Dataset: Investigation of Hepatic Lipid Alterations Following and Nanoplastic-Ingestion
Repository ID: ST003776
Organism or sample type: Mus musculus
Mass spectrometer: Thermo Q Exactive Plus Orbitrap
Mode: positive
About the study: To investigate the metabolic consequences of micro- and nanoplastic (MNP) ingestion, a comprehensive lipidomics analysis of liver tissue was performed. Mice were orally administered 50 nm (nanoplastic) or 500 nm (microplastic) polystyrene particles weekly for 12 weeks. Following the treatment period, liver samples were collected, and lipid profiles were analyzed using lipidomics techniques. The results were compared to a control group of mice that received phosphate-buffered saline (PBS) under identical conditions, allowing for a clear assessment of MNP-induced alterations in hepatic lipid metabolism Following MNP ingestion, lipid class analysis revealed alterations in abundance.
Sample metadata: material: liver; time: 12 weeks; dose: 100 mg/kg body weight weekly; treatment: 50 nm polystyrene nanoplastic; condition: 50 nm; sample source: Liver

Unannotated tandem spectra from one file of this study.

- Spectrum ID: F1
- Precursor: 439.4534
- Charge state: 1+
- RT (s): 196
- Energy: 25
mz[57.0707]=239
mz[135.0804]=110
mz[153.0546]=97
mz[161.0597]=234
mz[163.0753]=319
mz[179.0702]=154
mz[181.0495]=508
mz[181.0858]=94
mz[207.0651]=351
mz[209.0807]=273
mz[225.0756]=165
mz[235.0599]=235
mz[253.0704]=631
mz[271.0810]=143
mz[309.1330]=474
mz[327.0778]=999
mz[383.1403]=646
mz[383.2060]=101

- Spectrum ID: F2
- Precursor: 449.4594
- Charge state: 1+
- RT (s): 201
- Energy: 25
mz[57.0708]=285
mz[59.0613]=999
mz[71.0863]=321
mz[81.0706]=265
mz[89.0603]=369
mz[91.0580]=369
mz[95.0860]=284
mz[137.0598]=311

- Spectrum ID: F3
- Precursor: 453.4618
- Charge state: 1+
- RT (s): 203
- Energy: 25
mz[453.1675]=190
mz[453.2092]=999

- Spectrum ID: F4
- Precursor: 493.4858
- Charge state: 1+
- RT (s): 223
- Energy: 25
mz[59.0613]=500
mz[89.0603]=699
mz[364.1748]=531
mz[476.3004]=999

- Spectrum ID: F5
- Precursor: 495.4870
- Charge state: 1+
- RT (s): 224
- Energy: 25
mz[57.0707]=299
mz[71.0862]=27
mz[89.0602]=21
mz[95.0860]=25
mz[105.0338]=26
mz[184.0733]=26
mz[327.0777]=999
mz[383.1402]=678
mz[439.2029]=974

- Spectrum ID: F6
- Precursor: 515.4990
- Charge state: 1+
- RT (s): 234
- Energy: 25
mz[55.0187]=599
mz[57.0707]=36
mz[71.0863]=26
mz[73.0291]=51
mz[89.0061]=319
mz[115.0214]=234
mz[143.0161]=999
mz[161.0266]=66
mz[329.2141]=549
mz[347.2247]=84

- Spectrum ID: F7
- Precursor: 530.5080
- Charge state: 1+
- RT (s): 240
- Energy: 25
mz[135.0805]=42
mz[153.0546]=61
mz[161.0597]=100
mz[163.0753]=230
mz[179.0703]=85
mz[181.0495]=389
mz[181.0859]=59
mz[199.1328]=83
mz[207.0651]=267
mz[209.0808]=196
mz[225.0756]=147
mz[235.0600]=155
mz[253.0705]=639
mz[263.1276]=72
mz[271.0810]=45
mz[309.1331]=177
mz[439.2688]=999
mz[513.3421]=285

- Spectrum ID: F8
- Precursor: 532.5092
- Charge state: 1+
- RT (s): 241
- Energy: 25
mz[55.0187]=401
mz[57.0707]=30
mz[71.0863]=20
mz[73.0291]=37
mz[89.0061]=222
mz[115.0215]=182
mz[143.0161]=999
mz[161.0266]=74
mz[329.2141]=177
mz[347.2248]=28
mz[515.4128]=913

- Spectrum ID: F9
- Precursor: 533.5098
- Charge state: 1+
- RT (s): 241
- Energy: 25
mz[55.0187]=420
mz[56.0221]=49
mz[57.0707]=27
mz[73.0291]=36
mz[89.0061]=216
mz[90.0095]=22
mz[115.0215]=168
mz[116.0248]=32
mz[143.0161]=770
mz[144.0194]=186
mz[161.0266]=54
mz[329.2142]=67
mz[330.2176]=96
mz[348.2280]=23
mz[516.4161]=999

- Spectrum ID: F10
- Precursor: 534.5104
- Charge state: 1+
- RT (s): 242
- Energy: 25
mz[55.0187]=935
mz[56.0221]=94
mz[73.0291]=86
mz[89.0061]=262
mz[91.0019]=243
mz[115.0215]=200
mz[116.0248]=60
mz[117.0172]=185
mz[143.0161]=854
mz[144.0195]=403
mz[145.0119]=999
mz[161.0267]=65
mz[163.0225]=79
mz[330.2176]=106
mz[331.2098]=165
mz[331.2202]=83
mz[517.4078]=541
mz[517.4182]=993

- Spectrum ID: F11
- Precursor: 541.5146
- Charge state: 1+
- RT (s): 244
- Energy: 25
mz[89.0603]=320
mz[95.0496]=471
mz[267.2105]=999
mz[285.2210]=360

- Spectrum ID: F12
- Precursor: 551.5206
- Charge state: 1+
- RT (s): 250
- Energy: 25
mz[57.0707]=202
mz[71.0863]=33
mz[81.0705]=23
mz[95.0860]=29
mz[105.0702]=33
mz[327.0777]=501
mz[383.1403]=488
mz[439.2029]=573
mz[495.2656]=999

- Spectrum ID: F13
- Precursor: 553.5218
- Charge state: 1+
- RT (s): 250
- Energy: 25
mz[264.2688]=481
mz[265.2719]=593
mz[497.2722]=999
mz[535.5273]=634

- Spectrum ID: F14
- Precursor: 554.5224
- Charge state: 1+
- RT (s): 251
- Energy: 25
mz[89.0603]=999
mz[133.0861]=464
mz[255.2317]=932

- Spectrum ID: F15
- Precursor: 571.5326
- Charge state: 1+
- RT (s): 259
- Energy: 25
mz[57.0708]=58
mz[59.0613]=999
mz[71.0863]=46
mz[81.0706]=38
mz[85.1018]=30
mz[87.0447]=34
mz[89.0603]=134
mz[95.0861]=43
mz[133.0861]=71
mz[177.1123]=30
mz[184.0734]=140
mz[185.0768]=37
mz[186.2218]=31
mz[283.2629]=43
mz[286.2456]=27
mz[536.4757]=314
mz[562.8804]=38
mz[562.9158]=34

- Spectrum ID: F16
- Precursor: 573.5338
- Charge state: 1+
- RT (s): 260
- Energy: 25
mz[59.0613]=999

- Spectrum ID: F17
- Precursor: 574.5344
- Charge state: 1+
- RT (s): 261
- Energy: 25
mz[59.0613]=999
mz[60.0565]=214
mz[60.0646]=65
mz[67.0551]=21
mz[81.0706]=30
mz[89.0603]=45
mz[95.0861]=25
mz[109.1016]=21
mz[133.0861]=25
mz[187.1329]=24
mz[199.1329]=119

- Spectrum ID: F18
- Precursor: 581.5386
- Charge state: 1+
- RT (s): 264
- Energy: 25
mz[87.0446]=502
mz[89.0603]=999
mz[133.0860]=528
mz[184.0733]=589
mz[581.5393]=942

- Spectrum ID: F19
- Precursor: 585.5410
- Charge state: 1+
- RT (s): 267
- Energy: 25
mz[57.0707]=327
mz[81.0705]=320
mz[87.0447]=342
mz[89.0603]=891
mz[102.0918]=315
mz[133.0860]=429
mz[311.2580]=357
mz[311.2940]=426
mz[312.2610]=365
mz[313.2734]=350
mz[314.2769]=371
mz[494.3106]=424
mz[550.4913]=999

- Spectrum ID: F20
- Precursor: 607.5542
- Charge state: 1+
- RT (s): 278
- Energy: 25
mz[57.0708]=154
mz[89.0603]=29
mz[221.1106]=39
mz[327.0778]=296
mz[383.1404]=515
mz[439.2030]=557
mz[495.2657]=999
mz[551.3282]=411

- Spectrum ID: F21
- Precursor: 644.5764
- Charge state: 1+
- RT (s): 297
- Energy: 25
mz[57.0708]=64
mz[71.0863]=34
mz[87.0447]=41
mz[89.0603]=119
mz[125.0235]=30
mz[130.1591]=548
mz[133.0860]=75
mz[230.2478]=999
mz[252.2684]=64
mz[258.2791]=90
mz[264.2684]=752
mz[282.2790]=61
mz[377.1960]=32
mz[446.4354]=31
mz[464.4462]=174
mz[482.4565]=48
mz[553.3370]=123
mz[626.4988]=346

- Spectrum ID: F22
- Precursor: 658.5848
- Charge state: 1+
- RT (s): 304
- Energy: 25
mz[187.0753]=112
mz[215.0701]=210
mz[219.0651]=121
mz[233.0807]=187
mz[243.0651]=81
mz[261.0756]=141
mz[263.0912]=131
mz[279.0861]=99
mz[289.1432]=205
mz[307.0810]=115
mz[313.2734]=94
mz[317.1382]=225
mz[325.0916]=198
mz[335.1486]=137
mz[363.2162]=92
mz[391.2112]=184
mz[567.3524]=999
mz[641.4254]=151

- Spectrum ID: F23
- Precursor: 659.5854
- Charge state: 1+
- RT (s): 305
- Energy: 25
mz[187.0753]=74
mz[215.0701]=130
mz[216.0735]=76
mz[219.0651]=79
mz[233.0807]=112
mz[261.0756]=82
mz[263.0912]=78
mz[289.1431]=101
mz[290.1465]=92
mz[317.1381]=109
mz[318.1415]=117
mz[325.0915]=121
mz[326.0948]=85
mz[336.1520]=73
mz[392.2145]=124
mz[567.3526]=146
mz[568.3558]=999
mz[642.4290]=167

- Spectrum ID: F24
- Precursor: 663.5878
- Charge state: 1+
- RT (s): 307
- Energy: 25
mz[57.0707]=119
mz[327.0774]=183
mz[383.1399]=498
mz[439.2025]=687
mz[495.2650]=999
mz[551.3275]=683
mz[607.3897]=365

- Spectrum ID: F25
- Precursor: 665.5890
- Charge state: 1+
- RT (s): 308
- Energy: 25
mz[57.0708]=238
mz[89.0603]=102
mz[327.0778]=96
mz[328.0812]=145
mz[383.1403]=201
mz[384.1437]=410
mz[385.1466]=285
mz[439.2031]=179
mz[440.2065]=563
mz[441.2094]=518
mz[495.2654]=131
mz[496.2690]=751
mz[497.2721]=999
mz[552.3318]=400
mz[553.3349]=943
mz[608.3943]=126
mz[609.3973]=620
mz[630.5536]=82

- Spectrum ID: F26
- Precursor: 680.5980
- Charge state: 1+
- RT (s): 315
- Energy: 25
mz[57.0707]=53
mz[327.0778]=31
mz[383.1404]=163
mz[439.2030]=381
mz[495.2656]=524
mz[551.3282]=394
mz[607.3905]=357
mz[663.4529]=999

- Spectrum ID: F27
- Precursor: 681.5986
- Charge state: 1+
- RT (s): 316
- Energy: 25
mz[57.0708]=41
mz[383.1404]=73
mz[384.1438]=77
mz[439.2031]=134
mz[440.2065]=216
mz[495.2656]=136
mz[496.2691]=321
mz[551.3284]=69
mz[552.3317]=293
mz[607.3909]=33
mz[608.3940]=283
mz[664.4565]=999

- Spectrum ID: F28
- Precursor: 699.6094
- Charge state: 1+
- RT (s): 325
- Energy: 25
mz[57.0708]=36
mz[59.0613]=999
mz[89.0603]=32
mz[184.0734]=34
mz[186.2217]=54
mz[284.2946]=21
mz[311.2942]=24
mz[312.2977]=26
mz[588.8655]=27
mz[608.3832]=34
mz[653.9330]=30

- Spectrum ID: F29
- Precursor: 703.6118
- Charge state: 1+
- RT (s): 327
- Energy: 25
mz[60.0816]=21
mz[86.0970]=87
mz[125.0000]=40
mz[184.0733]=999

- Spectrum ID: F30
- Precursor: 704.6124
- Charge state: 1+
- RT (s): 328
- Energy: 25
mz[86.0971]=91
mz[89.0603]=34
mz[125.0000]=47
mz[184.0734]=999
mz[185.0767]=125

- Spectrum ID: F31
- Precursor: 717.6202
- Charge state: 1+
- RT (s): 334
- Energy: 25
mz[57.0708]=27
mz[60.0816]=21
mz[67.0550]=20
mz[81.0705]=26
mz[86.0970]=94
mz[95.0860]=26
mz[125.0000]=44
mz[184.0733]=999
mz[202.2164]=54
mz[576.5065]=207

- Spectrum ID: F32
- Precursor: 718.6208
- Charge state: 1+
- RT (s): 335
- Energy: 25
mz[60.0816]=24
mz[86.0970]=102
mz[124.9999]=45
mz[184.0732]=999
mz[577.5190]=30

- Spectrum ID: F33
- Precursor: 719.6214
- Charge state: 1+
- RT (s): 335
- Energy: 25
mz[60.0816]=24
mz[86.0970]=100
mz[125.0000]=50
mz[184.0733]=999
mz[185.0766]=151
mz[578.5225]=37

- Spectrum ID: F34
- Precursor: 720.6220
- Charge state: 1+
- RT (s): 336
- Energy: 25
mz[60.0816]=23
mz[86.0970]=92
mz[89.0603]=21
mz[95.0861]=23
mz[125.0000]=46
mz[184.0734]=999
mz[185.0767]=179
mz[186.0774]=65
mz[535.4720]=189
mz[579.5251]=26

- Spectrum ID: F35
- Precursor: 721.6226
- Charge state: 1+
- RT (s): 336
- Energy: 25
mz[59.0613]=999
mz[86.0971]=27
mz[184.0734]=259
mz[185.0767]=56
mz[186.0774]=26
mz[536.4756]=78

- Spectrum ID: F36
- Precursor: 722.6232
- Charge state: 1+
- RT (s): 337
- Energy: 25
mz[57.0708]=165
mz[59.0613]=999
mz[60.0565]=60
mz[89.0603]=78
mz[133.0860]=53
mz[184.0734]=134
mz[352.0972]=64
mz[566.3268]=47
mz[603.3635]=90
mz[603.8649]=46
mz[611.8766]=60
mz[617.3970]=63
mz[631.3946]=319
mz[631.8962]=171
mz[668.4312]=118
mz[668.9330]=67
mz[676.9440]=71
mz[677.4459]=49

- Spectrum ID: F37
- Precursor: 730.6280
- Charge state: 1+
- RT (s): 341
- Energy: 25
mz[60.0817]=22
mz[86.0971]=88
mz[89.0603]=38
mz[125.0001]=40
mz[184.0735]=999
mz[214.2529]=53
mz[215.1279]=40
mz[216.1959]=22
mz[589.5193]=50

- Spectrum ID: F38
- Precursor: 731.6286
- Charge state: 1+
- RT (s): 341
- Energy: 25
mz[86.0971]=95
mz[89.0603]=29
mz[125.0001]=42
mz[133.0861]=21
mz[184.0735]=999
mz[185.0768]=73
mz[590.5226]=29

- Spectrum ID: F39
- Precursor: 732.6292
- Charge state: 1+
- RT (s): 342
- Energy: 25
mz[60.0816]=22
mz[86.0970]=96
mz[125.0000]=42
mz[184.0733]=999

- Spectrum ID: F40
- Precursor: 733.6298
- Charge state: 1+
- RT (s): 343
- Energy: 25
mz[60.0817]=25
mz[86.0971]=96
mz[125.0000]=47
mz[184.0734]=999
mz[185.0767]=136
mz[221.1107]=22

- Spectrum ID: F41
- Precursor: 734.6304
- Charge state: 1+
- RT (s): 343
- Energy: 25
mz[60.0816]=26
mz[86.0970]=100
mz[124.9999]=45
mz[184.0732]=999

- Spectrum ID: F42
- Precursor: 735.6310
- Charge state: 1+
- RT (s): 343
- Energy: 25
mz[60.0816]=24
mz[86.0970]=98
mz[125.0000]=46
mz[184.0734]=999
mz[185.0767]=144
mz[221.1106]=52

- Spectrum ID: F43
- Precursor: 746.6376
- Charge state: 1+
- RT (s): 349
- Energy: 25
mz[57.0708]=27
mz[81.0705]=23
mz[86.0970]=91
mz[89.0603]=29
mz[95.0860]=28
mz[125.0000]=40
mz[184.0733]=999
mz[230.2477]=223
mz[231.2510]=104
mz[232.2545]=21
mz[605.4094]=26
mz[605.5474]=122

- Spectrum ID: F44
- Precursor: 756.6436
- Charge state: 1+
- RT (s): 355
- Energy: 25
mz[60.0816]=26
mz[86.0970]=107
mz[124.9999]=47
mz[184.0732]=999
mz[242.2839]=29

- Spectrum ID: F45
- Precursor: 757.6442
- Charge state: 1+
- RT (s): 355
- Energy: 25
mz[60.0816]=24
mz[86.0970]=106
mz[125.0000]=48
mz[184.0733]=999
mz[185.0767]=128
mz[242.2840]=22

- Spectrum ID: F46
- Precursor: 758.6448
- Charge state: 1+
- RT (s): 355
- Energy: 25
mz[60.0816]=22
mz[86.0970]=101
mz[124.9999]=45
mz[184.0731]=999

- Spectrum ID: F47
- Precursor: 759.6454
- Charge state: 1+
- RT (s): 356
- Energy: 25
mz[60.0816]=27
mz[86.0969]=106
mz[124.9999]=54
mz[184.0731]=999
mz[185.0764]=128

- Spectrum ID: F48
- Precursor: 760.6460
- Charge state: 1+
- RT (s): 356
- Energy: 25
mz[60.0816]=26
mz[86.0969]=106
mz[124.9999]=52
mz[184.0731]=999
mz[185.0764]=36

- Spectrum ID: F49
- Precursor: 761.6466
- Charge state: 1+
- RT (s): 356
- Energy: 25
mz[60.0816]=24
mz[86.0970]=102
mz[124.9999]=52
mz[184.0732]=999
mz[185.0764]=141

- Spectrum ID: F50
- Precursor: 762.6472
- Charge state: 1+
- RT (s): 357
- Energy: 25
mz[60.0816]=28
mz[86.0970]=116
mz[87.1003]=22
mz[124.9999]=53
mz[184.0732]=999
mz[185.0766]=222
mz[186.0773]=88
mz[621.4863]=34

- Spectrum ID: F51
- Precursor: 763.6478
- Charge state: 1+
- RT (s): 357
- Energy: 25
mz[57.0708]=35
mz[60.0816]=26
mz[86.0970]=111
mz[87.1004]=28
mz[125.0000]=46
mz[184.0734]=999
mz[185.0767]=297
mz[186.0774]=181
mz[187.0809]=28
mz[622.4904]=102
mz[652.9070]=26
mz[672.4251]=36
mz[717.9749]=39

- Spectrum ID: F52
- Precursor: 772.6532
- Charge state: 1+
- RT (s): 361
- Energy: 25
mz[60.0816]=21
mz[86.0970]=103
mz[125.0000]=41
mz[184.0733]=999
mz[256.2633]=40
mz[257.2667]=23
mz[258.2428]=37
mz[258.2790]=639
mz[631.5653]=35
mz[681.4205]=54

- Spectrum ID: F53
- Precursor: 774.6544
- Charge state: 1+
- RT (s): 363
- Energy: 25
mz[86.0970]=95
mz[89.0603]=28
mz[125.0000]=43
mz[184.0734]=999
mz[185.0767]=42
mz[215.1278]=32
mz[229.0859]=32
mz[257.0807]=57
mz[258.2790]=112
mz[259.2823]=58
mz[321.0966]=25
mz[331.1537]=24
mz[377.1592]=22
mz[405.2272]=23
mz[433.2221]=37
mz[633.5812]=20
mz[683.4362]=132
mz[774.6525]=32

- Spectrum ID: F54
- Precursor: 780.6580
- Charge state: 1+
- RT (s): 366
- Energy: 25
mz[57.0707]=27
mz[60.0816]=24
mz[86.0970]=127
mz[124.9999]=48
mz[146.9817]=66
mz[184.0733]=999
mz[597.4849]=54
mz[689.4360]=30
mz[721.4769]=20

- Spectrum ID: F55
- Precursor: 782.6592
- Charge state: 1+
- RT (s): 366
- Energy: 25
mz[60.0816]=26
mz[86.0970]=109
mz[124.9999]=51
mz[184.0731]=999

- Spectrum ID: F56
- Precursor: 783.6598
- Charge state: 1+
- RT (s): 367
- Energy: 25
mz[60.0816]=27
mz[86.0970]=115
mz[124.9999]=58
mz[184.0731]=999
mz[185.0765]=124

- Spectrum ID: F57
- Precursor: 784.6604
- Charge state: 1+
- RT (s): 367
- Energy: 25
mz[60.0816]=26
mz[86.0970]=105
mz[124.9999]=50
mz[184.0732]=999
mz[185.0765]=45

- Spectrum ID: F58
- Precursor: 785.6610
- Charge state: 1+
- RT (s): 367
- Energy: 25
mz[60.0816]=29
mz[86.0970]=117
mz[124.9999]=60
mz[184.0732]=999
mz[185.0765]=131

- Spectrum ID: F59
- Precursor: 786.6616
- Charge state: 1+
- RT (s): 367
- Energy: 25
mz[60.0816]=25
mz[86.0970]=103
mz[124.9999]=48
mz[184.0732]=999
mz[185.0764]=26
mz[269.0805]=25
mz[333.0963]=21
mz[695.4352]=82

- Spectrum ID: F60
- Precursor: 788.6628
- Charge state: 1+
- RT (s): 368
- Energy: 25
mz[60.0816]=26
mz[86.0970]=104
mz[124.9999]=50
mz[184.0732]=999
mz[185.0765]=104
mz[186.0772]=28
mz[697.4415]=25
mz[788.6661]=61
